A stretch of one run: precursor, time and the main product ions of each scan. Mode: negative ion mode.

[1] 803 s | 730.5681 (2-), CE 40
115.9192 (2), 140.0102 (4), 196.0371 (3), 255.2310 (2), 267.2704 (1), 281.2481 (48), 282.2517 (57), 283.2552 (26), 284.2663 (3), 285.2719 (1), 309.2802 (15), 310.2833 (21), 311.2865 (8), 464.3105 (2), 465.3186 (4), 466.3209 (3), 552.3238 (1), 730.5685 (100), 1073.7668 (2), 1136.3090 (1), 1162.1243 (1), 1339.0240 (1)

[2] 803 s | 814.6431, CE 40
58.0042 (12), 59.0125 (15), 71.0122 (57), 89.0229 (29), 101.0228 (19), 113.0231 (15), 119.0338 (27), 183.1818 (14), 350.3449 (19), 404.3456 (15), 596.9805 (15), 606.5853 (55), 645.4312 (14), 692.8317 (16), 768.6395 (100), 773.2000 (18)

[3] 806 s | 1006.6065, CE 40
73.9720 (6), 78.9574 (56), 89.9242 (15), 90.9224 (45), 90.9320 (100), 91.9299 (68), 93.9458 (18), 107.9248 (26), 108.9325 (9), 109.9407 (22), 123.9201 (8), 146.9224 (17), 149.9357 (78), 192.9280 (20), 193.9261 (54), 236.2591 (7), 270.8290 (6), 270.8661 (7), 520.9857 (7), 616.3474 (16), 676.3299 (7), 900.5756 (20)

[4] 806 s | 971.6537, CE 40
99.9242 (3), 115.9193 (100), 116.9271 (3), 158.9745 (33)

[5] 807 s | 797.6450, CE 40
78.9575 (100), 96.9683 (1), 168.0422 (20), 797.6567 (52)

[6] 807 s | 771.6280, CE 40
78.9575 (100), 96.9680 (1), 168.0422 (20)

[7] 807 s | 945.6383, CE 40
99.9241 (2), 100.9322 (1), 115.9193 (100), 116.9271 (3), 158.9744 (31), 418.4413 (1)

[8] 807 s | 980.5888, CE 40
78.9575 (54), 89.9240 (20), 90.9225 (47), 90.9320 (100), 91.9299 (86), 93.9458 (16), 99.0711 (6), 104.1150 (6), 105.9191 (8), 107.9248 (20), 109.9403 (22), 118.9611 (6), 146.9224 (13), 149.9357 (94), 192.9281 (26), 193.9261 (63), 454.4647 (8), 590.3312 (11), 609.4097 (8), 874.5652 (26)

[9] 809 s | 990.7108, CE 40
78.9378 (23), 153.0104 (29), 181.1122 (25), 203.9393 (31), 247.0650 (27), 292.0697 (26), 352.0354 (26), 430.4691 (33), 672.2606 (33), 839.4827 (34), 944.7075 (100)

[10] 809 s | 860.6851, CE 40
78.9575 (55), 80.9617 (3), 168.0424 (10), 169.0450 (2), 170.0468 (2), 220.1007 (1), 224.0689 (3), 255.2335 (23), 281.2491 (4), 283.2642 (40), 309.2803 (100), 311.2949 (2), 337.3120 (18), 349.0652 (1), 476.4640 (1), 508.3425 (4), 731.4042 (1), 770.9778 (2), 798.6636 (2), 799.6622 (3), 800.6218 (88), 839.5917 (1)

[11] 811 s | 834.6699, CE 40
70.0628 (1), 78.9575 (93), 80.9618 (7), 96.9677 (1), 152.9948 (2), 168.0422 (17), 169.0456 (4), 170.0470 (2), 178.9540 (1), 224.0694 (2), 255.2332 (27), 283.2641 (100), 311.2957 (17), 472.5247 (1), 508.3402 (3), 536.3777 (1), 631.9703 (1), 772.6443 (5), 773.6495 (5), 774.6239 (76)

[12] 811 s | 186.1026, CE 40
92.9942 (4), 116.9944 (7), 122.0982 (2), 142.8967 (5), 145.0762 (6), 158.8919 (3), 166.9914 (3), 170.0711 (13), 186.1029 (100)

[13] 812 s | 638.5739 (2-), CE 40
127.7522 (6), 171.4412 (5), 173.1984 (6), 182.4884 (6), 197.3220 (6), 237.2236 (7), 336.3275 (32), 374.1085 (6), 592.5674 (100), 753.8365 (7), 920.0070 (8), 1011.1971 (7)

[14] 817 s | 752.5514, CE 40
99.9243 (2), 115.9194 (100), 116.9270 (3), 132.9221 (1), 158.9745 (26)

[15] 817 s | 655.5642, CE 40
61.9868 (100)

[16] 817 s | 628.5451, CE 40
58.0635 (87), 58.0883 (78), 61.9414 (81), 63.0152 (89), 76.9961 (81), 175.0631 (100)

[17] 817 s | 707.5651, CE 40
68.9942 (100), 93.1102 (4), 112.9843 (79), 113.9876 (4), 125.8444 (3), 446.1723 (4)

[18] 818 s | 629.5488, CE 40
51.0677 (66), 136.9897 (70), 162.1260 (85), 239.8946 (100), 473.0903 (90), 597.5889 (79)

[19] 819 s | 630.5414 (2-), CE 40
107.7037 (74), 115.0928 (80), 119.6344 (77), 268.2020 (88), 343.3884 (100), 420.8884 (89), 460.1694 (97), 534.6489 (96), 1046.0114 (91)

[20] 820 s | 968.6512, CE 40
99.9243 (3), 115.9194 (100), 116.9272 (3), 158.9745 (24)

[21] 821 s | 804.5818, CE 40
78.9575 (2), 99.9241 (3), 115.9194 (100), 116.9272 (2), 132.9223 (1), 158.9745 (25), 281.2495 (1), 329.2496 (6)

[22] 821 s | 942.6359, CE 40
99.9242 (2), 115.9194 (100), 116.9272 (3), 132.9221 (1), 158.9745 (25)

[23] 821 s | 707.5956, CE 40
61.9868 (100)

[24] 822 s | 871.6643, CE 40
61.9868 (100), 78.9575 (33), 85.9931 (6), 205.9875 (7), 215.1347 (6), 295.1266 (6), 341.8265 (7), 784.5955 (11), 811.6634 (12)

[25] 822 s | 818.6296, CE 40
78.9574 (100), 111.8828 (27), 130.1395 (28), 162.8927 (50), 281.2483 (33), 366.3538 (31), 758.6215 (86), 772.4689 (31), 818.6253 (48)

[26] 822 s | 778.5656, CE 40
99.9244 (3), 115.9194 (100), 116.9272 (3), 158.9745 (25)

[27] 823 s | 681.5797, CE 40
61.9868 (100)

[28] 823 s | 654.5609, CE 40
54.4439 (87), 56.4582 (84), 60.2194 (69), 91.2934 (76), 152.3231 (75), 171.0042 (90), 457.8002 (100), 490.0339 (86)

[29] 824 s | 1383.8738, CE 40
100.0389 (5), 101.0229 (5), 110.1139 (1), 113.0231 (13), 143.0338 (2), 160.0607 (1), 161.0443 (4), 164.0958 (1), 220.0818 (2), 221.0663 (3), 289.8768 (2), 375.1591 (2), 526.0175 (2), 526.1779 (2), 626.0187 (2), 972.7407 (2), 1116.7848 (2), 1134.7933 (8), 1337.8687 (100), 1356.8208 (2)

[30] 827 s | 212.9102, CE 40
68.9942 (5), 112.9842 (5), 116.9945 (5), 118.9229 (100), 125.0018 (2), 144.9896 (7), 152.9951 (4), 164.9963 (6), 172.9859 (3), 173.0008 (4), 192.9903 (15), 193.0087 (5), 195.1582 (2), 204.9806 (2), 212.9106 (30)

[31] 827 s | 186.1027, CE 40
62.0831 (2), 69.0132 (2), 92.9940 (4), 115.9192 (4), 116.9943 (7), 125.0951 (3), 126.0310 (2), 127.8887 (3), 158.8919 (7), 163.1942 (2), 166.9917 (6), 170.0716 (17), 186.1028 (100)

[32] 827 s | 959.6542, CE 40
99.9241 (3), 115.9193 (100), 116.9270 (4), 158.9744 (34), 494.0667 (1), 548.5070 (1), 630.0939 (1)

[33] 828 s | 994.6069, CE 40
78.9575 (71), 89.9240 (15), 90.9223 (54), 90.9320 (100), 91.9300 (85), 93.9459 (15), 104.0749 (6), 107.9249 (28), 109.9404 (34), 146.9223 (14), 147.9202 (11), 149.9357 (90), 192.9279 (34), 193.9260 (62), 318.3533 (7), 487.9513 (7), 604.3421 (12), 703.6812 (8), 810.0963 (9), 843.5262 (13), 888.5763 (32), 956.7098 (8)

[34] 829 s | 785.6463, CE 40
78.9575 (100), 96.9682 (1), 168.0422 (18), 785.6566 (47)

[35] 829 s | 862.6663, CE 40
61.9868 (100), 78.9575 (9), 105.9066 (2), 124.1415 (2), 256.0556 (2), 295.7693 (2), 671.7696 (3), 709.2267 (2), 785.6553 (8), 862.6700 (2)

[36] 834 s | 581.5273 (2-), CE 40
115.9191 (37), 177.0334 (32), 190.8651 (35), 201.9352 (34), 297.2905 (63), 313.2501 (36), 535.5191 (100), 1013.4279 (38)

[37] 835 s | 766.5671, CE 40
74.0622 (1), 88.1174 (1), 92.0100 (1), 99.9242 (4), 115.9193 (100), 116.9271 (3), 142.9649 (1), 158.9745 (25), 303.2341 (2), 397.9192 (1), 398.1219 (1), 713.5370 (1)

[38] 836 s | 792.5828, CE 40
115.9194 (100), 116.9274 (4), 158.9747 (24), 255.2347 (5), 269.8721 (4), 668.4769 (5)

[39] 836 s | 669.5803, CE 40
61.9868 (100)

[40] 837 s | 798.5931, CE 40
60.0001 (2), 72.0726 (3), 78.9575 (7), 112.9682 (2), 115.9194 (100), 158.9745 (25), 182.7968 (3), 213.0427 (3), 279.2324 (4), 411.2396 (3), 443.3966 (3), 456.2819 (3)

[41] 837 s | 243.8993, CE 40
61.9868 (100), 99.9240 (2), 115.9193 (54), 116.9266 (3), 132.9216 (2), 153.1220 (2), 156.8400 (2), 158.9743 (7), 159.8927 (3), 197.9060 (16), 215.8451 (3), 217.9004 (4), 243.8996 (20)

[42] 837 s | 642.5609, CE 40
94.3992 (81), 95.6369 (79), 109.0357 (93), 109.5398 (89), 184.8749 (80), 568.7994 (100)

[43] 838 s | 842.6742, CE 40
59.0123 (21), 71.0123 (36), 72.9915 (8), 85.0281 (7), 89.0229 (28), 95.0122 (3), 101.0231 (19), 113.0230 (11), 116.0504 (3), 119.0337 (15), 143.0336 (5), 161.0452 (5), 179.0554 (10), 237.2237 (4), 335.3340 (4), 353.3421 (4), 378.3758 (15), 465.3291 (3), 634.6159 (51), 796.6696 (100), 820.9166 (3)

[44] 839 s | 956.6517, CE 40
99.9242 (3), 115.9194 (100), 116.9273 (3), 158.9745 (29)

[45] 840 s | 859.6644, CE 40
61.9868 (43), 78.9575 (100), 96.9681 (2), 122.9842 (2), 153.9368 (1), 168.0422 (24), 799.6724 (81)

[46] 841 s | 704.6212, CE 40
51.9405 (11), 232.8527 (11), 348.1979 (13), 404.3913 (17), 545.7452 (13), 658.6174 (100)

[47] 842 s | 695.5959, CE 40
61.9868 (100), 115.9193 (6), 158.9741 (1)

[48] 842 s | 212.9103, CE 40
68.9942 (5), 94.9925 (1), 112.9844 (5), 116.9945 (4), 118.9229 (100), 137.0015 (1), 144.9895 (4), 164.9958 (3), 172.9850 (2), 173.0007 (2), 192.9898 (9), 193.0078 (3), 197.9905 (2), 211.0510 (1), 212.9105 (28)

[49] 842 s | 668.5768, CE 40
89.9292 (77), 163.1496 (83), 301.3002 (80), 615.5325 (100)

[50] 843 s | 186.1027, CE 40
61.9868 (4), 63.9024 (2), 92.9939 (3), 99.9243 (6), 115.9193 (26), 116.9942 (7), 142.8967 (3), 145.0754 (3), 158.8919 (5), 166.9918 (4), 170.0712 (18), 184.0434 (2), 186.1028 (100)

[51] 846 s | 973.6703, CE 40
99.9244 (3), 115.9194 (100), 116.9271 (3), 132.9223 (1), 158.9745 (32)

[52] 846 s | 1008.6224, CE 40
78.9575 (74), 88.8789 (5), 89.9243 (23), 90.9223 (54), 90.9319 (100), 91.9299 (82), 93.9457 (20), 105.9194 (8), 107.9249 (26), 108.9327 (9), 109.9408 (21), 146.9221 (12), 147.9197 (7), 149.9358 (78), 192.9281 (20), 193.9258 (54), 283.2406 (6), 327.2326 (10), 497.4409 (7), 618.3588 (10), 902.5897 (29)

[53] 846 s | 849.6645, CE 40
78.9575 (100), 168.0422 (30), 209.2264 (3), 219.2455 (3), 274.8391 (3), 789.6746 (6), 799.6710 (84)

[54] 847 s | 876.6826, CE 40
61.9868 (100), 78.9576 (9), 153.8630 (2), 222.2050 (2), 277.1208 (2), 331.2677 (3), 799.6755 (7), 876.6725 (6)

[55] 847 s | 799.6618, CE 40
78.9575 (100), 168.0423 (19), 799.6719 (52)

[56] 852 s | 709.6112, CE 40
61.9868 (100)

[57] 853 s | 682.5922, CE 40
56.9694 (86), 74.8887 (74), 110.1294 (74), 419.3273 (87), 513.1714 (100), 602.4357 (97)

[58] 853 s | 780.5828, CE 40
99.9245 (3), 115.9193 (100), 116.9273 (3), 158.9745 (25)

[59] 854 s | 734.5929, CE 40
63.9682 (2), 68.9942 (100), 112.9842 (87), 218.2783 (3), 699.8911 (3)

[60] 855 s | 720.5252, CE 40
98.9475 (3), 99.9241 (8), 115.9194 (100), 116.9271 (7), 133.0983 (2), 332.1105 (2), 464.2814 (12), 672.5034 (4), 714.4279 (2), 720.5278 (7)

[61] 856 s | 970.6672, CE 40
99.9244 (3), 115.9193 (100), 116.9274 (3), 132.9222 (1), 158.9745 (26)

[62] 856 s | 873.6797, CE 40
61.9868 (100), 78.9574 (6), 152.9947 (2), 160.9292 (1), 212.1106 (1), 237.3008 (1), 281.2474 (1), 367.3618 (1), 368.3640 (2), 750.5513 (1), 786.6135 (2), 813.6937 (3)

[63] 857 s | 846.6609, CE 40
78.9574 (100), 168.0418 (18), 171.9407 (13), 419.3990 (13), 759.1967 (15), 786.6558 (73), 846.6651 (24)

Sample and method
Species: Mus musculus
Instrument: Thermo Q Exactive Plus Orbitrap
Material: heart
Time: 3 days post-surgery
Method: negative ion mode, reversed phase C18
Treatment: transverse aortic constriction
Genotype: Fgf21 floxed control (wild type)
Sample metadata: sample source: Heart
Dataset: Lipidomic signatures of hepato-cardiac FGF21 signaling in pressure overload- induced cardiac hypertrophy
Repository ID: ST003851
